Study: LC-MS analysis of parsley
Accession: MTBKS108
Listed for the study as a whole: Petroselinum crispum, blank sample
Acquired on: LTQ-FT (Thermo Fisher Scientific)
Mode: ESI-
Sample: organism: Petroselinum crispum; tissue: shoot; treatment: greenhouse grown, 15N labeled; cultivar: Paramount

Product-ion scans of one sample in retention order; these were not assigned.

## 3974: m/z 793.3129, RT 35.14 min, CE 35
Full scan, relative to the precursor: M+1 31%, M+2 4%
	peak 351.087 I=13
	peak 352.164 I=39
	peak 358.402 I=21
	peak 441.145 I=65
	peak 442.065 I=100
	peak 671.162 I=14
	peak 708.230 I=20
	peak 715.902 I=19
	peak 763.748 I=12
	peak 776.418 I=13

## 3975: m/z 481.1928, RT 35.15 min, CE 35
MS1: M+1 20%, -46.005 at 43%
	peak 161.030 I=15
	peak 175.018 I=25
	peak 305.177 I=28
	peak 349.287 I=56
	peak 364.243 I=20
	peak 365.189 I=26
	peak 419.125 I=14
	peak 421.214 I=68
	peak 435.194 I=21
	peak 463.149 I=100

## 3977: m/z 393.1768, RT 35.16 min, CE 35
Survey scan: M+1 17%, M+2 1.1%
	peak 130.953 I=5
	peak 143.010 I=20
	peak 178.968 I=100
	peak 213.131 I=4
	peak 263.312 I=5
	peak 289.352 I=5
	peak 335.336 I=17
	peak 347.040 I=88
	peak 348.121 I=9
	peak 365.162 I=4

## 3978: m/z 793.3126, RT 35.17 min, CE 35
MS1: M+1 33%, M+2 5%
	peak 350.955 I=37
	peak 352.071 I=63
	peak 413.273 I=20
	peak 441.231 I=71
	peak 442.234 I=100
	peak 523.263 I=17
	peak 618.192 I=27
	peak 628.196 I=16
	peak 655.341 I=29
	peak 750.425 I=16

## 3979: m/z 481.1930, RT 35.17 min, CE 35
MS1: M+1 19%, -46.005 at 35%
	peak 175.000 I=16
	peak 311.075 I=19
	peak 319.118 I=15
	peak 349.256 I=26
	peak 363.247 I=23
	peak 364.146 I=18
	peak 365.244 I=15
	peak 421.292 I=34
	peak 435.102 I=100
	peak 463.317 I=54

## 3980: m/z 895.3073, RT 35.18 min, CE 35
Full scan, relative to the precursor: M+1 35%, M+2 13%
	peak 351.204 I=14
	peak 445.050 I=49
	peak 446.320 I=100
	peak 510.189 I=20
	peak 532.583 I=14
	peak 652.263 I=10
	peak 761.324 I=18
	peak 810.278 I=25
	peak 852.311 I=21
	peak 878.146 I=74

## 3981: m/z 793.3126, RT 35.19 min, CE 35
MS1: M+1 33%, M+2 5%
	peak 269.110 I=51
	peak 367.147 I=48
	peak 377.089 I=100
	peak 423.156 I=51
	peak 441.265 I=88
	peak 445.224 I=43
	peak 472.899 I=83
	peak 503.359 I=47
	peak 665.057 I=43
	peak 777.426 I=89

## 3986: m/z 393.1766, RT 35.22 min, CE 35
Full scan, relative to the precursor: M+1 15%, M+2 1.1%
	peak 277.210 I=32
	peak 347.276 I=41
	peak 348.297 I=100
	peak 349.982 I=17
	peak 376.293 I=21

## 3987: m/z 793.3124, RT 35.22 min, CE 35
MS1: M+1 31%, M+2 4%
	peak 442.247 I=52
	peak 443.144 I=100
	peak 445.191 I=33
	peak 453.289 I=35
	peak 531.606 I=29
	peak 619.340 I=31
	peak 697.223 I=29
	peak 748.926 I=64
	peak 751.164 I=37
	peak 777.289 I=52

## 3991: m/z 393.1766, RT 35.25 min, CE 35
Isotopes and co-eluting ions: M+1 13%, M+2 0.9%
	peak 178.906 I=100
	peak 179.902 I=30
	peak 199.135 I=39
	peak 224.890 I=26
	peak 232.134 I=37
	peak 273.129 I=52
	peak 308.864 I=33
	peak 348.063 I=33
	peak 376.208 I=34
	peak 377.345 I=26

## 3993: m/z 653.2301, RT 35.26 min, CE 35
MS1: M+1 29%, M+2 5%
	peak 283.135 I=22
	peak 285.136 I=9
	peak 567.323 I=3
	peak 605.454 I=3
	peak 609.128 I=100
	peak 635.389 I=5

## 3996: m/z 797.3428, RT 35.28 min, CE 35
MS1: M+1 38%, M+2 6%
	peak 256.891 I=19
	peak 375.179 I=18
	peak 445.276 I=27
	peak 467.310 I=24
	peak 501.224 I=19
	peak 511.111 I=19
	peak 635.251 I=30
	peak 697.377 I=18
	peak 753.342 I=100
	peak 779.114 I=24

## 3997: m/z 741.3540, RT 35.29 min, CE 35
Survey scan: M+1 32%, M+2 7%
	peak 367.359 I=13
	peak 447.417 I=15
	peak 534.991 I=38
	peak 565.291 I=27
	peak 579.067 I=16
	peak 651.126 I=15
	peak 655.199 I=16
	peak 678.927 I=17
	peak 697.126 I=100
	peak 723.238 I=41

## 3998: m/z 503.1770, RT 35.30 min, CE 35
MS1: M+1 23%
	peak 174.999 I=28
	peak 327.224 I=21
	peak 385.219 I=14
	peak 423.206 I=12
	peak 441.166 I=24
	peak 443.237 I=50
	peak 457.042 I=15
	peak 461.117 I=18
	peak 467.290 I=16
	peak 485.142 I=100

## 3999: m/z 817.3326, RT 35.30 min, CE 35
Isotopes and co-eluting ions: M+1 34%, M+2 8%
	peak 311.097 I=42
	peak 487.012 I=21
	peak 523.064 I=39
	peak 631.243 I=21
	peak 641.187 I=26
	peak 649.138 I=28
	peak 655.406 I=45
	peak 725.304 I=19
	peak 773.282 I=100
	peak 798.975 I=56

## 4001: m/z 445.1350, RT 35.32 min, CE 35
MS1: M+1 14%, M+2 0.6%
	peak 156.995 I=13
	peak 161.034 I=30
	peak 174.981 I=45
	peak 251.087 I=5
	peak 269.109 I=53
	peak 327.178 I=13
	peak 383.319 I=20
	peak 385.183 I=69
	peak 409.313 I=10
	peak 427.204 I=100

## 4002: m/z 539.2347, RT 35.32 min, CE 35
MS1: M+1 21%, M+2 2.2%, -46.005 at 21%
	peak 377.226 I=6
	peak 493.272 I=100

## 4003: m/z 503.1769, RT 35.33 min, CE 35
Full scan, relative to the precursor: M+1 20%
	peak 157.008 I=12
	peak 161.088 I=19
	peak 174.997 I=32
	peak 327.214 I=20
	peak 397.210 I=18
	peak 443.242 I=75
	peak 457.035 I=21
	peak 461.288 I=16
	peak 467.279 I=21
	peak 485.287 I=100

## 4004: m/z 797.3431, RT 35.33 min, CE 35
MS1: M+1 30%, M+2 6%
	peak 445.162 I=33
	peak 467.231 I=47
	peak 500.961 I=43
	peak 516.964 I=40
	peak 596.345 I=37
	peak 707.096 I=47
	peak 753.208 I=100
	peak 761.385 I=31
	peak 765.056 I=29
	peak 779.318 I=88

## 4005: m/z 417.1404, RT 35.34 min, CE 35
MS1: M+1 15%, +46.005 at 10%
	peak 142.957 I=7
	peak 149.109 I=12
	peak 152.128 I=4
	peak 191.060 I=4
	peak 220.744 I=14
	peak 241.115 I=14
	peak 255.136 I=4
	peak 285.125 I=7
	peak 293.019 I=15
	peak 311.016 I=100

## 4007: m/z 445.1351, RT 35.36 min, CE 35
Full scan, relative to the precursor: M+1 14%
	peak 156.848 I=11
	peak 160.987 I=30
	peak 175.043 I=27
	peak 269.180 I=50
	peak 309.172 I=6
	peak 327.140 I=7
	peak 383.288 I=18
	peak 385.188 I=61
	peak 409.224 I=7
	peak 427.204 I=100

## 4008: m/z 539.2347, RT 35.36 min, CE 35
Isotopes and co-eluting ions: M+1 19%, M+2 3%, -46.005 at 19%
	peak 377.289 I=7
	peak 493.323 I=100

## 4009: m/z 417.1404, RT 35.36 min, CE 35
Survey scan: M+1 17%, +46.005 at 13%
	peak 143.036 I=13
	peak 149.093 I=13
	peak 150.921 I=11
	peak 152.081 I=30
	peak 163.184 I=12
	peak 225.064 I=10
	peak 241.145 I=23
	peak 285.238 I=35
	peak 311.073 I=100
	peak 399.234 I=18

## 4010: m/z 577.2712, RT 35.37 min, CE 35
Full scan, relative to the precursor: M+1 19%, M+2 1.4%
	peak 531.281 I=100

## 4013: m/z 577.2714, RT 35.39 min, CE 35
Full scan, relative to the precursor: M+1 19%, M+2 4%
	peak 531.268 I=100

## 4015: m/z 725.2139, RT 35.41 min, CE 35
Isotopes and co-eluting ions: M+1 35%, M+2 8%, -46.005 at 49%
	peak 517.043 I=55
	peak 545.407 I=29
	peak 549.250 I=37
	peak 637.202 I=18
	peak 638.558 I=17
	peak 663.324 I=28
	peak 678.797 I=100
	peak 681.263 I=93
	peak 694.980 I=19
	peak 707.296 I=25

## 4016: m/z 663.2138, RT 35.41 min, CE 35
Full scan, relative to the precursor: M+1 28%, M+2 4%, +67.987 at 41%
	peak 243.180 I=32
	peak 285.275 I=58
	peak 305.029 I=38
	peak 339.044 I=49
	peak 381.208 I=77
	peak 423.146 I=38
	peak 489.201 I=29
	peak 577.198 I=96
	peak 601.401 I=38
	peak 645.044 I=100

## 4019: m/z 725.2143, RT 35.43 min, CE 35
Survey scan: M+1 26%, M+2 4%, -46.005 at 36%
	peak 285.187 I=13
	peak 295.107 I=16
	peak 517.089 I=43
	peak 548.798 I=19
	peak 637.265 I=19
	peak 662.814 I=29
	peak 679.035 I=100
	peak 680.492 I=26
	peak 681.320 I=73
	peak 701.536 I=12

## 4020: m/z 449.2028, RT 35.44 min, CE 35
	peak 403.221 I=100
	peak 405.218 I=18

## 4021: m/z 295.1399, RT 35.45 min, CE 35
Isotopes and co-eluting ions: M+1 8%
	peak 100.992 I=62
	peak 104.973 I=100
	peak 193.102 I=12
	peak 251.097 I=11
	peak 253.012 I=5
	peak 277.266 I=5

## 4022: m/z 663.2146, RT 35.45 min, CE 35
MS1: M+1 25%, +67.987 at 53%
	peak 285.178 I=68
	peak 381.025 I=38
	peak 399.248 I=22
	peak 489.222 I=34
	peak 573.121 I=24
	peak 577.292 I=80
	peak 617.326 I=30
	peak 619.211 I=100
	peak 644.239 I=28
	peak 645.157 I=72

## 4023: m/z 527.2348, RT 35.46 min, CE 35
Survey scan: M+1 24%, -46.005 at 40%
	peak 349.244 I=13
	peak 351.374 I=35
	peak 365.282 I=37
	peak 411.404 I=17
	peak 466.335 I=15
	peak 467.395 I=72
	peak 481.260 I=100
	peak 483.101 I=14
	peak 491.087 I=31
	peak 509.044 I=97

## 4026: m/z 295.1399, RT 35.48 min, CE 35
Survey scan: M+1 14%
	peak 101.005 I=83
	peak 102.896 I=3
	peak 105.030 I=100
	peak 193.037 I=13
	peak 250.307 I=7
	peak 251.230 I=15
	peak 277.197 I=6

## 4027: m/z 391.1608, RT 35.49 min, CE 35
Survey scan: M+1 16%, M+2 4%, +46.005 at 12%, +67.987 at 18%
	peak 159.201 I=18
	peak 211.109 I=55
	peak 283.218 I=20
	peak 289.010 I=18
	peak 299.083 I=18
	peak 345.143 I=79
	peak 347.211 I=100
	peak 354.887 I=28
	peak 363.118 I=25
	peak 373.093 I=31

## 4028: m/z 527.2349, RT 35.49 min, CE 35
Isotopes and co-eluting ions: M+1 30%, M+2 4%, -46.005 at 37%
	peak 174.930 I=11
	peak 349.213 I=14
	peak 351.175 I=40
	peak 365.113 I=18
	peak 466.429 I=32
	peak 467.188 I=26
	peak 481.311 I=57
	peak 491.112 I=27
	peak 507.220 I=22
	peak 509.307 I=100

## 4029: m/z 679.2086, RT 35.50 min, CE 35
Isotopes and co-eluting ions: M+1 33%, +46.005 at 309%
	peak 193.167 I=13
	peak 234.952 I=13
	peak 319.071 I=9
	peak 329.060 I=7
	peak 337.101 I=30
	peak 457.076 I=52
	peak 469.263 I=7
	peak 517.077 I=100
	peak 635.200 I=22
	peak 661.412 I=6

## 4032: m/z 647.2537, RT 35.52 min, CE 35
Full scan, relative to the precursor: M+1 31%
	peak 285.231 I=27
	peak 299.101 I=55
	peak 443.113 I=42
	peak 509.066 I=18
	peak 557.220 I=17
	peak 561.239 I=22
	peak 581.156 I=15
	peak 601.139 I=15
	peak 611.311 I=38
	peak 629.221 I=100

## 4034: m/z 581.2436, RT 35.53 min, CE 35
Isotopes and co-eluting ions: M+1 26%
	peak 405.347 I=30
	peak 418.326 I=14
	peak 419.215 I=12
	peak 463.337 I=25
	peak 477.202 I=18
	peak 521.207 I=25
	peak 535.195 I=55
	peak 537.210 I=60
	peak 545.370 I=69
	peak 563.247 I=100

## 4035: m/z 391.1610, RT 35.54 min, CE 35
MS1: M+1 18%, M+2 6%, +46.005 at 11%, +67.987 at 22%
	peak 193.123 I=16
	peak 229.238 I=30
	peak 237.030 I=26
	peak 285.282 I=26
	peak 303.257 I=16
	peak 317.363 I=22
	peak 331.083 I=22
	peak 345.068 I=37
	peak 347.149 I=100
	peak 373.339 I=40

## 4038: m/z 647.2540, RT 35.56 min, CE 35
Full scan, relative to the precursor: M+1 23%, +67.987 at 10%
	peak 285.187 I=22
	peak 299.135 I=100
	peak 443.394 I=67
	peak 445.145 I=20
	peak 509.322 I=27
	peak 525.378 I=15
	peak 601.196 I=17
	peak 603.333 I=23
	peak 611.099 I=52
	peak 629.265 I=81

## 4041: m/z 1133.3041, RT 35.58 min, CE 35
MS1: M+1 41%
	peak 623.209 I=4
	peak 709.209 I=29
	peak 727.153 I=65
	peak 793.064 I=3
	peak 811.190 I=3
	peak 927.057 I=8
	peak 1029.239 I=16
	peak 1073.182 I=5
	peak 1091.120 I=4
	peak 1115.116 I=100

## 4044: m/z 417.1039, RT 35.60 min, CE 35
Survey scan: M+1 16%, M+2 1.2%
	peak 150.966 I=20
	peak 151.949 I=47
	peak 163.034 I=21
	peak 176.989 I=9
	peak 179.066 I=15
	peak 207.076 I=8
	peak 241.160 I=100
	peak 267.138 I=12
	peak 285.174 I=42
	peak 399.184 I=16

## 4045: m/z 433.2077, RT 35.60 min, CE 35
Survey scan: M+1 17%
	peak 160.911 I=12
	peak 179.043 I=100
	peak 190.994 I=13
	peak 251.148 I=13
	peak 253.236 I=12
	peak 323.100 I=15
	peak 361.155 I=12
	peak 386.949 I=65
	peak 389.188 I=36
	peak 415.334 I=61

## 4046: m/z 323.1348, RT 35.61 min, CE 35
	peak 101.009 I=45
	peak 113.052 I=79
	peak 118.985 I=100
	peak 124.975 I=8
	peak 130.882 I=26
	peak 143.047 I=61
	peak 148.917 I=14
	peak 161.026 I=53
	peak 178.962 I=29
	peak 305.154 I=7

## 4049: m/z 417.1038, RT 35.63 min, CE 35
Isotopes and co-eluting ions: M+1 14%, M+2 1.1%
	peak 151.014 I=21
	peak 151.933 I=54
	peak 153.102 I=8
	peak 163.035 I=22
	peak 177.004 I=9
	peak 178.951 I=17
	peak 241.076 I=100
	peak 267.058 I=13
	peak 285.153 I=41
	peak 399.187 I=11

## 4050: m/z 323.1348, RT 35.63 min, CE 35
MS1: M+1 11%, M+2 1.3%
	peak 101.028 I=60
	peak 112.999 I=90
	peak 118.914 I=100
	peak 125.024 I=8
	peak 130.949 I=25
	peak 143.040 I=52
	peak 148.928 I=12
	peak 161.073 I=50
	peak 178.973 I=31
	peak 245.094 I=9

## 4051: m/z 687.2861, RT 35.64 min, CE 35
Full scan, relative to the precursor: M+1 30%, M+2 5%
	peak 299.088 I=33
	peak 473.102 I=37
	peak 506.446 I=39
	peak 507.165 I=62
	peak 524.567 I=35
	peak 525.250 I=77
	peak 641.870 I=56
	peak 643.143 I=100
	peak 668.565 I=74
	peak 669.227 I=96

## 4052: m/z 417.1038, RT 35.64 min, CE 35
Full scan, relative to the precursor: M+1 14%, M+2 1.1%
	peak 151.107 I=19
	peak 152.028 I=45
	peak 153.117 I=11
	peak 163.045 I=19
	peak 179.015 I=15
	peak 241.081 I=100
	peak 242.194 I=11
	peak 267.008 I=10
	peak 285.078 I=38
	peak 399.124 I=10

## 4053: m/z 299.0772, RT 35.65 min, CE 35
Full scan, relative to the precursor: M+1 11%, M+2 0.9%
	peak 136.994 I=95
	peak 138.019 I=100
	peak 148.882 I=3
	peak 256.210 I=4
	peak 284.800 I=20

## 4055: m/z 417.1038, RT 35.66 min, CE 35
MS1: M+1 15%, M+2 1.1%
	peak 151.022 I=20
	peak 152.021 I=55
	peak 153.072 I=12
	peak 163.023 I=22
	peak 177.090 I=9
	peak 178.999 I=18
	peak 241.077 I=100
	peak 242.109 I=19
	peak 267.109 I=10
	peak 285.117 I=42

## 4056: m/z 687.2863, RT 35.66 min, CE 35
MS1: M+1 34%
	peak 299.178 I=51
	peak 323.134 I=26
	peak 341.096 I=17
	peak 509.947 I=17
	peak 524.087 I=20
	peak 525.334 I=100
	peak 625.242 I=18
	peak 643.480 I=17
	peak 667.928 I=30
	peak 669.191 I=32

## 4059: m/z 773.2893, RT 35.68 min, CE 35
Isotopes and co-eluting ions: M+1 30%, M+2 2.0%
	peak 299.098 I=79
	peak 471.076 I=9
	peak 472.039 I=21
	peak 473.180 I=100
	peak 593.192 I=13
	peak 597.351 I=11
	peak 611.203 I=17
	peak 687.325 I=12
	peak 729.218 I=27
	peak 755.430 I=23

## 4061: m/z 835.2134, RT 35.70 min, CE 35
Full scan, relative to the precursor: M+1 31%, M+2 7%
	peak 417.256 I=100
	peak 497.281 I=6
	peak 532.875 I=9
	peak 535.307 I=9
	peak 727.372 I=9
	peak 745.462 I=22
	peak 747.221 I=7
	peak 790.458 I=17
	peak 791.325 I=11
	peak 817.455 I=18

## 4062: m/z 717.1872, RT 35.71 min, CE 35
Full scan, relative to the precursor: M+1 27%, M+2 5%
	peak 417.224 I=47
	peak 493.260 I=54
	peak 550.189 I=27
	peak 555.206 I=95
	peak 629.154 I=40
	peak 657.419 I=48
	peak 671.240 I=52
	peak 673.128 I=75
	peak 695.071 I=39
	peak 699.445 I=100

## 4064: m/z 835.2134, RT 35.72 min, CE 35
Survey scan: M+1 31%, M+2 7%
	peak 416.917 I=59
	peak 495.365 I=43
	peak 497.301 I=45
	peak 599.279 I=57
	peak 727.473 I=40
	peak 792.109 I=100
	peak 799.118 I=52
	peak 800.452 I=33
	peak 817.182 I=60
	peak 817.987 I=45

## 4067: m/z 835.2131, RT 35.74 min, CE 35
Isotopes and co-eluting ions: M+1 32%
	peak 417.151 I=100
	peak 470.874 I=10
	peak 480.203 I=17
	peak 511.083 I=15
	peak 655.181 I=13
	peak 659.213 I=10
	peak 745.557 I=14
	peak 747.260 I=26
	peak 815.196 I=10
	peak 817.345 I=42

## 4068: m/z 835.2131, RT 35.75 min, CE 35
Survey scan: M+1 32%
	peak 333.377 I=26
	peak 417.229 I=100
	peak 418.331 I=55
	peak 625.495 I=15
	peak 662.222 I=24
	peak 713.693 I=11
	peak 715.560 I=12
	peak 727.439 I=13
	peak 746.395 I=21
	peak 818.291 I=16

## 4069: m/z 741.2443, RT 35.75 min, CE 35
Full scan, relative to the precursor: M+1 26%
	peak 323.217 I=3
	peak 417.125 I=11
	peak 418.173 I=5
	peak 419.268 I=8
	peak 441.110 I=31
	peak 455.057 I=5
	peak 579.168 I=100
	peak 603.263 I=65
	peak 697.172 I=12
	peak 723.448 I=5

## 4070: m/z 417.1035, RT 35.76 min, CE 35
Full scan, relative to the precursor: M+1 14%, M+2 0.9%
	peak 151.115 I=23
	peak 152.022 I=63
	peak 152.988 I=38
	peak 163.079 I=16
	peak 179.051 I=19
	peak 241.086 I=68
	peak 242.060 I=100
	peak 243.124 I=27
	peak 285.070 I=20
	peak 286.084 I=44

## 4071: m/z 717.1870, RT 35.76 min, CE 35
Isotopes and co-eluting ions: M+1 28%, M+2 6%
	peak 291.308 I=54
	peak 446.299 I=100
	peak 453.529 I=31
	peak 497.058 I=27
	peak 556.225 I=29
	peak 559.401 I=37
	peak 573.980 I=83
	peak 582.912 I=26
	peak 685.341 I=32
	peak 700.200 I=39
